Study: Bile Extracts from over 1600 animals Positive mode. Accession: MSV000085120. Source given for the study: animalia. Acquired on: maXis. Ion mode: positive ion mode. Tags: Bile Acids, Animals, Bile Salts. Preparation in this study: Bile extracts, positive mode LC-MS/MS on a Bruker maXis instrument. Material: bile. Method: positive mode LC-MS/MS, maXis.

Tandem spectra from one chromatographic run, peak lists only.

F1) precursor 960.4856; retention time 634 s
824.509=999; 825.518=481; 542.247=188; 826.511=186; 543.246=85; 826.439=82; 421.225=78; 822.512=65; 827.512=65; 822.446=49; 544.185=47; 827.710=37; 956.659=37; 333.239=36

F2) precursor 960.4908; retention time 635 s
824.511=999; 825.511=568; 542.232=162; 826.530=146; 824.382=73; 827.527=65; 825.389=57; 543.260=56; 825.326=49; 823.484=45; 822.504=42; 226.945=39; 421.233=36; 956.696=35

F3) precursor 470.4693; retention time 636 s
470.467=999; 454.294=27; 274.243=13; 397.278=11; 316.297=9; 468.460=8; 397.237=7; 468.401=7; 288.235=6; 160.117=5; 260.229=5

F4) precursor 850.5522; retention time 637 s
146.982=999; 782.576=878; 782.526=593; 599.499=447; 783.567=398; 723.478=392; 711.582=280; 724.500=204; 577.490=162; 712.595=141; 784.554=136; 542.249=135; 783.490=133; 578.519=130

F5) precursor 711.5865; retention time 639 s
711.584=999; 642.574=699; 427.313=460; 643.576=383; 642.504=213; 422.239=135; 428.307=128; 445.336=124; 421.235=110; 644.585=109; 709.557=90; 708.557=85; 510.260=69; 441.335=67

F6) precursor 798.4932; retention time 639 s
542.251=999; 798.493=871; 543.252=262; 544.255=102; 184.071=42; 677.499=41; 146.982=40; 484.245=25; 542.096=21; 502.260=21

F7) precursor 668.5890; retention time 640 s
668.594=999; 311.293=645; 312.295=135; 666.640=80; 666.530=61; 311.225=45; 665.504=41; 421.241=34; 313.297=20; 421.207=18; 381.238=18; 109.102=17; 599.502=17; 274.253=16

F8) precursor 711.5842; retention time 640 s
711.586=999; 642.571=498; 643.576=341; 427.309=124; 445.332=92; 709.568=91; 642.458=89; 644.600=67; 421.224=60; 708.550=54; 441.338=54; 644.554=47; 645.582=43; 427.252=43

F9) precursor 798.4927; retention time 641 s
798.493=999; 542.251=987; 543.255=200; 544.258=75; 146.982=67; 184.074=65; 148.005=32; 677.535=28; 502.258=25; 796.601=25; 796.528=22; 795.550=20

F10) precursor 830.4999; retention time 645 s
526.257=999; 830.498=739; 146.982=450; 649.518=444; 826.513=345; 827.506=319; 527.263=250; 773.502=209; 544.255=201; 773.476=182; 545.264=182; 650.508=178; 651.513=149; 774.521=129

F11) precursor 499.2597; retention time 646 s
496.485=999; 453.250=785; 497.487=548; 454.265=408; 451.240=145; 452.233=94; 471.262=88; 455.252=84; 496.410=72; 288.267=70; 496.371=67; 130.074=62; 100.033=61; 176.060=61

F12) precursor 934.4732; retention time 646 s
798.488=999; 799.492=457; 542.243=391; 800.457=162; 543.249=119; 798.391=118; 800.511=118; 544.265=78; 804.698=72; 866.526=67; 824.343=61; 542.137=55; 932.650=55; 799.341=49
